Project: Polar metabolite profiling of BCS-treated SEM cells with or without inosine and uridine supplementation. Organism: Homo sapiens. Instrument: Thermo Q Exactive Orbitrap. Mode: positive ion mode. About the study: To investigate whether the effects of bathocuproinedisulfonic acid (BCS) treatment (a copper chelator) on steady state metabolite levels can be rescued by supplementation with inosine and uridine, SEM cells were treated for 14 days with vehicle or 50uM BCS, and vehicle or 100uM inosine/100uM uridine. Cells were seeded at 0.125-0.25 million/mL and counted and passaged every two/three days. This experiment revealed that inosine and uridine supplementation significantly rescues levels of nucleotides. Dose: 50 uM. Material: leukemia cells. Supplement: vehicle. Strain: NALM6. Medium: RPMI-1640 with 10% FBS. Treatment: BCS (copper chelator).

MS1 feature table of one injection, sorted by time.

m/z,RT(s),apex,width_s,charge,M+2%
144.029,662,7.3e4,44,-,-
166.065,662,7.1e4,12,-,-
229.973,662,6.7e4,11,-,-
189.196,662,6.4e4,58,-,-
175.144,663,4.1e5,19,-,-
706.511,663,1.2e5,21,-,-
158.986,663,9.3e4,16,-,-
199.015,663,7.0e4,8,-,-
328.109,663,6.8e4,31,-,-
613.158,664,5.1e5,14,1,11
619.166,664,2.6e5,14,1,-
590.089,664,2.1e5,15,-,-
310.087,664,1.2e5,12,-,-
669.079,664,7.0e4,11,-,-
618.198,665,2.9e5,47,-,-
617.696,665,1.6e5,16,-,-
307.083,665,1.3e5,7,-,-
358.097,667,2.3e5,48,-,-
270.058,667,1.3e5,13,-,-
259.092,667,1.3e5,15,-,-
340.028,667,9.5e4,21,-,-
117.113,667,7.3e4,18,-,-
243.050,667,6.9e4,8,-,-
358.367,667,5.6e4,17,-,-
262.050,668,9.1e5,62,-,-
617.822,668,3.4e5,42,-,-
383.217,668,5.4e4,9,-,-
454.096,669,7.4e5,13,1,-
427.087,669,4.4e5,21,-,-
411.113,669,1.3e5,20,-,-
156.102,669,6.5e4,182,-,-
200.128,669,5.9e4,6,-,-
212.056,670,6.8e4,14,-,-
137.071,670,6.1e4,20,-,-
391.086,670,6.1e4,11,-,-
231.097,671,6.2e5,9,-,-
257.076,671,3.9e5,7,-,-
249.108,671,3.7e5,9,-,-
319.077,671,3.4e5,12,-,-
321.092,671,2.9e5,7,-,-
239.066,671,2.7e5,12,-,-
275.087,671,2.7e5,12,-,-
247.093,671,2.6e5,8,-,-
505.069,671,1.2e5,12,-,-
195.077,671,1.2e5,9,-,-
229.082,671,1.1e5,8,-,-
286.055,671,8.7e4,34,-,-
506.257,671,7.2e4,39,-,-
338.088,671,6.7e4,9,-,-
279.090,671,6.6e4,8,-,-
263.087,672,8.0e5,15,1,-
433.039,672,2.5e5,19,-,-
409.077,672,1.9e5,24,-,-
706.367,672,1.7e5,54,-,-
823.594,672,8.5e4,17,-,-
416.000,672,5.7e4,34,-,-
410.073,674,7.4e5,26,1,-
245.077,674,3.8e5,14,-,-
249.071,674,3.5e5,14,-,-
375.223,674,8.9e4,12,-,-
432.042,674,6.3e4,14,-,-
675.167,675,4.1e5,20,1,-
312.092,675,3.4e5,19,-,-
142.939,675,2.5e5,19,-,-
277.055,675,1.9e5,19,-,-
285.070,675,6.7e4,8,-,-
419.113,675,6.3e4,8,-,-
114.066,675,6.2e4,11,-,-
705.794,675,5.9e4,5,-,-
332.060,675,5.8e4,27,-,-
154.044,675,5.8e4,38,-,-
176.055,675,5.7e4,14,-,-
287.039,675,5.3e4,13,-,-
188.116,676,1.3e5,14,-,-
242.066,676,7.9e4,52,-,-
137.983,676,7.8e4,11,-,-
366.084,676,6.5e4,12,-,-
294.115,676,5.5e4,74,-,-
274.055,677,2.0e5,14,-,-
618.448,677,1.5e5,7,-,-
262.887,677,1.5e5,15,-,-
259.021,677,1.4e5,15,-,-
164.920,677,6.9e4,17,-,-
165.018,677,6.1e4,21,-,-
280.100,677,5.4e4,24,-,-
215.081,678,2.5e5,18,-,-
183.029,678,1.5e5,19,-,-
134.117,678,5.6e4,15,-,-
388.253,678,5.3e4,157,-,-
486.109,679,9.5e4,18,-,-
299.039,679,7.4e4,13,-,-
212.106,679,5.7e4,13,-,-
317.049,681,5.6e5,24,1,-
168.065,681,6.6e4,25,-,-
384.295,681,6.0e4,24,-,-
322.295,681,5.5e4,52,-,-
305.050,682,1.5e5,21,-,-
352.087,682,7.9e4,33,-,-
518.173,682,7.2e4,8,-,-
158.118,682,5.2e4,8,-,-
356.082,683,1.9e5,68,-,-
568.094,683,7.7e4,42,-,-
466.013,683,6.9e4,17,-,-
305.268,683,5.7e4,18,-,-
207.061,683,5.5e4,25,-,-
444.031,684,6.7e5,24,1,-
297.056,684,2.6e5,17,1,-
184.108,684,1.7e5,131,-,-
621.818,684,1.1e5,40,-,-
993.907,684,9.7e4,12,-,-
370.097,684,8.7e4,17,-,-
283.175,684,7.9e4,238,-,-
216.196,684,5.8e4,144,-,-
310.008,685,6.2e5,14,-,-
389.032,685,6.1e5,17,1,-
292.982,685,4.1e5,13,-,-
176.995,685,2.3e5,14,-,-
405.006,685,1.2e5,19,-,-
289.980,685,8.6e4,14,-,-
86.096,685,5.9e4,33,-,-
307.076,687,1.0e6,13,1,-
215.016,687,6.9e5,14,1,-
314.963,687,2.1e5,13,-,-
335.060,687,9.0e4,25,-,-
705.795,687,7.1e4,37,-,-
331.007,687,7.0e4,11,-,-
621.943,687,6.5e4,9,-,-
135.102,687,5.2e4,34,-,-
506.943,688,1.9e5,17,-,-
256.030,688,1.8e5,17,-,-
428.384,688,1.1e5,234,-,-
309.165,688,7.3e4,22,-,-
496.960,688,6.2e4,14,-,-
212.087,688,5.9e4,8,-,-
435.219,688,5.6e4,20,-,-
178.071,688,5.6e4,111,-,-
484.975,689,3.5e5,19,-,-
502.002,689,2.5e5,15,-,-
547.972,689,1.5e5,19,-,-
127.039,689,1.0e5,20,-,-
449.337,689,9.9e4,277,-,-
264.071,689,9.1e4,18,-,-
474.991,689,7.6e4,12,-,-
205.155,689,7.6e4,17,-,-
203.062,690,5.7e4,41,-,-
144.138,690,5.4e4,19,-,-
362.985,691,7.7e5,21,1,-
363.066,691,2.2e5,13,-,-
702.981,691,1.3e5,12,-,-
680.997,691,1.1e5,13,-,-
475.167,691,1.1e5,14,-,-
269.029,691,1.0e5,30,-,-
426.966,691,8.1e4,34,-,-
523.971,691,6.0e4,11,-,-
340.019,691,6.0e4,18,-,-
177.051,692,2.5e5,7,-,-
639.165,692,8.0e4,17,-,-
214.071,692,6.4e4,14,-,-
266.087,692,5.5e4,19,-,-
606.084,694,3.7e5,13,1,-
357.042,694,1.8e5,27,-,-
400.969,694,1.6e5,19,-,-
384.966,694,1.5e5,25,-,-
440.962,694,1.2e5,21,-,-
118.065,694,5.4e4,19,-,-
466.062,695,7.8e4,31,-,-
724.962,695,6.8e4,8,-,-
161.096,695,5.9e4,21,-,-
207.005,695,5.6e4,11,-,-
438.220,696,6.2e4,116,-,-
212.106,696,5.8e4,19,-,-
112.087,696,5.4e4,8,-,-
621.693,697,2.4e5,6,-,-
482.934,697,8.1e4,25,-,-
154.086,697,5.9e4,113,-,-
230.027,697,5.4e4,14,-,-
427.100,697,5.3e4,14,-,-
621.317,698,3.6e5,28,-,-
621.944,698,1.1e5,7,-,-
220.647,698,5.6e4,16,-,-
139.018,698,5.5e4,38,-,-
181.090,700,1.2e5,64,-,-
230.113,700,5.2e4,18,-,-
398.995,702,1.3e5,19,-,-
383.021,703,5.3e5,19,1,-
369.249,703,2.3e5,38,-,-
488.124,703,7.0e4,21,-,-
440.103,703,5.9e4,12,-,-
342.043,703,5.9e4,11,-,-
228.232,703,5.2e4,14,-,-
378.066,704,6.0e5,20,1,-
249.024,704,5.7e5,15,1,-
621.442,704,5.4e5,34,-,-
271.006,704,3.3e5,15,-,-
286.980,704,1.3e5,18,-,-
353.003,704,1.1e5,20,-,-
163.079,704,8.5e4,90,-,-
267.083,704,6.2e4,13,-,-
585.122,704,5.2e4,20,-,-
266.050,705,8.2e5,15,1,-
285.155,705,4.0e5,66,-,-
320.061,705,2.0e5,19,-,-
371.013,705,8.4e4,20,-,-
716.195,705,7.1e4,11,-,-
502.244,705,6.6e4,35,-,-
337.087,705,6.1e4,9,-,-
340.348,705,5.2e4,18,-,-
710.219,707,5.8e5,96,-,-
382.078,707,2.4e5,18,-,-
399.092,707,2.3e5,14,-,-
464.081,707,2.0e5,12,-,-
823.428,707,7.1e4,22,-,-
381.082,707,5.7e4,14,-,-
247.088,707,5.6e4,27,-,-
400.088,708,8.5e5,15,1,-
288.082,708,3.2e5,13,-,-
828.590,708,2.5e5,24,-,-
709.647,708,2.5e5,96,-,-
705.938,708,1.8e5,9,-,-
405.044,708,1.7e5,16,-,-
993.506,708,1.7e5,32,-,-
828.757,708,1.5e5,26,-,-
149.064,708,8.1e4,19,-,-
188.055,708,7.4e4,31,-,-
270.072,708,7.1e4,13,-,-
340.028,708,5.2e4,14,-,-
344.048,709,5.6e5,14,-,-
159.040,709,3.4e5,12,-,-
289.066,709,3.1e5,13,-,-
483.991,709,2.8e5,19,-,-
364.146,709,1.6e5,12,-,-
611.177,709,1.4e5,11,-,-
88.039,709,1.4e5,13,-,-
185.129,709,1.3e5,34,-,-
185.056,709,6.8e4,14,-,-
448.024,709,6.6e4,8,-,-
409.059,709,6.4e4,13,-,-
340.053,709,5.7e4,12,-,-
427.026,709,5.3e4,14,-,-
516.120,709,5.2e4,12,-,-
828.089,710,5.6e5,29,-,-
633.160,710,3.4e5,9,1,-
505.960,710,1.6e5,20,-,-
245.077,710,1.2e5,15,-,-
182.081,710,5.4e4,109,-,-
823.595,711,1.0e5,31,-,-
306.074,711,9.5e4,13,-,-
828.924,711,8.7e4,25,-,-
404.048,711,5.6e4,9,-,-
251.046,711,5.5e4,53,-,-
302.243,714,1.7e5,244,-,-
994.308,714,7.8e4,24,-,-
181.991,714,7.1e4,29,-,-
570.457,714,5.9e4,42,-,-
823.928,714,5.6e4,15,-,-
254.084,714,5.2e4,69,-,-
345.050,715,1.4e5,21,-,-
396.394,715,1.2e5,169,-,-
206.055,715,8.1e4,28,-,-
250.038,715,7.2e4,26,-,-
360.055,715,5.3e4,9,-,-
407.042,716,7.4e5,16,1,-
827.922,716,3.7e5,31,2,-
286.248,716,1.2e5,127,-,-
831.752,716,5.5e4,13,-,-
176.139,717,3.2e5,28,-,-
480.098,717,2.0e5,19,1,-
304.023,717,1.2e5,24,-,-
423.017,717,9.7e4,18,-,-
284.991,717,7.7e4,21,-,-
298.187,717,7.3e4,22,-,-
259.939,717,6.5e4,16,-,-
172.116,717,6.0e4,120,-,-
424.101,718,9.9e5,13,1,-
243.965,718,3.3e5,24,-,-
321.045,718,1.5e5,32,-,-
993.305,718,1.4e5,21,-,-
485.053,718,9.0e4,16,-,-
463.071,718,8.5e4,22,-,-
994.107,718,8.4e4,42,-,-
710.506,720,2.2e5,67,-,-
651.192,720,1.8e5,14,-,-
827.755,720,1.6e5,26,-,-
435.076,720,9.2e4,26,-,-
343.027,720,7.3e4,21,-,-
103.058,720,5.4e4,104,-,-
176.055,720,5.2e4,7,-,-
709.790,721,6.0e5,80,-,-
993.907,721,1.6e5,21,-,-
706.653,721,7.2e4,13,-,-
271.226,721,5.5e4,91,-,-
286.158,721,5.3e4,42,-,-
828.256,722,4.2e5,37,-,-
993.706,722,2.3e5,26,-,-
823.761,722,7.5e4,21,-,-
310.310,722,6.1e4,61,-,-
443.304,722,5.7e4,95,-,-
734.568,722,5.7e4,30,-,-
709.933,723,8.0e5,102,-,-
710.363,723,3.4e5,60,-,-
584.138,723,6.4e4,37,-,-
357.249,723,6.1e4,24,-,-
367.050,724,1.0e5,25,-,-
464.940,724,5.6e4,19,-,-
327.032,724,5.6e4,13,-,-
752.513,724,5.2e4,24,-,-
621.066,725,1.4e5,17,-,-
618.448,725,6.2e4,11,-,-
157.080,727,3.5e5,144,-,-
334.076,727,1.9e5,13,-,-
340.028,727,8.0e4,59,-,-
230.027,727,7.1e4,47,-,-
993.105,727,6.8e4,13,-,-
157.074,727,6.8e4,124,-,-
118.079,728,3.9e5,143,-,-
621.192,728,3.4e5,38,-,-
621.568,728,3.2e5,71,-,-
286.055,728,8.7e4,14,-,-
712.076,728,7.1e4,12,-,-
138.076,728,6.6e4,143,-,-
498.109,728,5.9e4,39,-,-
214.032,728,5.8e4,48,-,-
250.051,728,5.5e4,18,-,-
710.076,729,7.6e5,98,-,-
503.064,729,1.0e5,27,-,-
114.066,729,5.2e4,118,-,-
475.069,730,9.3e4,28,-,-
453.087,730,8.7e4,26,-,-
446.094,731,3.8e5,18,1,-
409.058,731,8.5e4,17,-,-
164.091,731,6.4e4,138,-,-
387.076,731,5.7e4,7,-,-
451.049,733,9.2e4,20,-,-
473.032,733,7.0e4,17,-,-
227.212,733,5.2e4,37,-,-
536.007,734,1.0e5,33,-,-
445.098,734,9.4e4,23,-,-
377.011,734,5.8e4,17,-,-
115.087,736,4.8e5,23,-,-
339.055,736,2.4e5,15,-,-
70.065,736,1.2e5,23,-,-
386.092,737,6.9e4,20,-,-
469.096,737,5.4e4,8,-,-
110.071,738,2.8e5,144,-,-
106.086,738,5.5e4,112,-,-
191.139,738,5.5e4,23,-,-
243.158,742,1.9e5,25,-,-
987.647,742,6.9e4,15,-,-
988.705,743,2.7e5,6,-,-
567.947,743,1.1e5,21,-,-
933.834,743,1.1e5,25,-,-
363.055,744,5.0e5,17,1,-
380.082,744,1.9e5,15,-,-
345.044,744,1.2e5,15,-,-
987.524,744,7.4e4,15,-,-
933.778,744,6.5e4,15,-,-
545.965,746,7.7e5,20,1,18
586.993,746,5.0e5,20,1,16
385.037,746,2.4e5,19,1,-
442.085,746,2.4e5,17,-,-
152.057,746,2.0e5,27,-,-
933.666,746,1.2e5,6,-,-
988.469,746,1.1e5,12,-,-
988.883,746,1.1e5,13,-,-
621.943,746,8.7e4,25,-,-
710.792,746,7.4e4,45,-,-
241.154,746,5.3e4,74,-,-
988.528,747,2.0e5,7,-,-
562.993,747,1.9e5,19,-,-
401.011,747,1.3e5,14,-,-
435.219,747,5.9e4,165,-,-
563.977,748,2.5e5,18,1,18
470.114,748,6.7e4,56,-,-
643.936,748,6.7e4,25,-,-
161.165,748,5.4e4,125,-,-
614.482,748,5.2e4,20,-,-
377.118,749,2.1e5,12,-,-
399.100,749,9.1e4,13,-,-
286.055,749,6.8e4,20,-,-
351.055,750,7.6e4,32,-,-
373.037,750,7.3e4,23,-,-
369.054,750,5.3e4,10,-,-
347.072,752,3.2e5,14,-,-
368.082,752,1.2e5,23,-,-
988.999,752,8.3e4,19,-,-
520.105,752,7.8e4,24,-,-
988.882,753,1.1e5,20,-,-
933.887,753,1.0e5,8,-,-
988.351,753,1.0e5,14,-,-
988.822,753,1.0e5,10,-,-
933.611,753,8.3e4,12,-,-
988.411,754,1.3e5,37,-,-
189.135,754,6.7e4,25,-,-
255.097,755,3.7e5,77,-,-
988.587,755,1.8e5,23,-,-
988.941,755,7.0e4,11,-,-
127.061,755,5.9e4,94,-,-
712.360,756,5.7e4,12,-,-
152.071,756,5.7e4,119,-,-
455.080,758,1.7e5,13,-,-
